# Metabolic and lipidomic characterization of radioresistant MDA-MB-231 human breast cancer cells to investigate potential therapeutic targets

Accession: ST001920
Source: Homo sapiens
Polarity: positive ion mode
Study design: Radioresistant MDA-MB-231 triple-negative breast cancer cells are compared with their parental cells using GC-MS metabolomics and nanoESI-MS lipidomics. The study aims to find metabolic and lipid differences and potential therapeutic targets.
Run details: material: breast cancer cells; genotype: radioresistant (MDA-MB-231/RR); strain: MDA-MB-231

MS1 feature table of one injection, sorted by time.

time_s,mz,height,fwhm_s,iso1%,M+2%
107,706.5,2.6e4,8,-,-
107,1037.9,2.2e4,4,89,-
107,735.8,2.1e4,4,-,-
108,833.0,3.0e4,7,-,-
108,825.1,2.7e4,4,-,-
108,812.4,2.2e4,3,-,-
108,817.8,2.6e4,1,-,-
108,777.5,2.3e4,3,-,-
108,504.7,2.0e4,1,-,-
108,626.7,2.5e4,1,-,-
108,897.4,2.3e4,4,58,-
108,752.3,2.0e4,9,-,-
108,817.5,3.2e4,6,-,-
108,747.4,3.0e4,6,-,-
108,612.1,2.9e4,10,-,-
108,778.5,2.3e4,4,-,-
108,773.5,2.0e4,9,-,-
108,809.2,2.5e4,12,-,-
108,773.6,2.2e4,2,-,-
108,750.4,2.1e4,3,-,-
108,578.6,4.2e4,6,-,-
108,704.7,2.3e4,2,-,-
108,596.8,2.1e4,1,-,-
108,733.6,2.7e4,7,-,-
108,897.3,2.4e4,2,-,-
108,600.7,1.9e4,5,62,-
109,784.5,3.7e4,6,-,-
109,812.9,2.1e4,2,-,-
109,578.1,3.5e4,5,-,-
109,584.7,2.8e4,1,-,-
109,776.3,2.2e4,4,-,-
109,583.0,2.0e4,2,-,-
109,821.5,2.0e4,3,-,-
109,746.5,3.3e4,5,-,-
109,811.2,2.6e4,9,-,-
109,686.0,2.3e4,4,-,-
109,508.6,3.1e4,4,-,-
109,579.7,2.9e4,16,-,-
109,1034.1,2.6e4,2,-,-
109,1168.8,2.2e4,4,80,-
109,773.8,2.1e4,2,-,-
109,707.4,2.0e4,5,-,-
109,734.5,3.3e4,6,-,-
109,1169.5,2.2e4,4,-,-
109,918.4,2.1e4,1,-,-
109,702.5,2.1e4,2,-,-
109,817.2,3.4e4,1,-,-
109,985.3,3.0e4,3,-,-
109,832.8,2.8e4,14,-,-
109,806.5,2.2e4,6,-,-
109,748.4,2.2e4,8,62,-
109,1039.1,2.1e4,3,-,-
109,734.2,2.1e4,2,-,-
109,987.2,2.0e4,4,-,-
109,762.4,3.7e4,12,-,-
109,624.8,2.5e4,5,-,-
109,684.1,2.2e4,6,-,-
109,836.4,2.0e4,2,-,-
109,834.8,2.0e4,1,-,-
109,1036.4,3.9e4,5,-,-
109,577.9,2.6e4,3,-,-
109,718.4,2.4e4,6,-,-
109,817.8,2.4e4,1,-,-
109,776.6,2.0e4,1,-,-
110,563.7,2.9e4,2,-,-
110,504.6,2.3e4,2,-,-
110,808.5,2.8e4,1,-,-
110,984.7,2.5e4,3,-,-
110,815.9,2.3e4,2,-,-
110,1034.7,2.0e4,2,-,-
110,532.1,3.7e4,7,-,-
110,609.1,3.6e4,10,-,-
110,611.6,2.7e4,4,-,-
110,1036.7,2.6e4,4,-,-
110,762.9,2.4e4,2,-,-
110,1042.3,1.9e4,3,-,-
110,626.5,2.6e4,6,-,-
110,576.1,2.6e4,4,-,-
110,811.4,2.2e4,7,-,-
110,774.4,2.5e4,5,-,-
110,688.1,2.2e4,15,-,-
110,1008.4,2.1e4,2,-,-
110,769.4,2.9e4,5,-,-
110,627.1,2.6e4,8,-,-
110,757.9,2.4e4,1,-,-
110,772.7,2.2e4,6,-,-
110,564.9,2.2e4,6,-,-
110,748.8,2.2e4,1,-,-
110,805.2,3.8e4,7,-,-
110,594.4,3.8e4,2,-,-
110,785.1,3.5e4,5,-,-
110,824.9,3.2e4,4,-,-
110,508.6,3.1e4,6,-,-
110,810.5,2.6e4,9,-,-
110,615.1,2.1e4,9,-,-
111,768.5,2.9e4,7,-,-
111,790.3,2.8e4,12,-,-
111,703.2,2.4e4,2,-,-
111,785.7,3.2e4,1,-,-
111,806.2,2.7e4,7,-,-
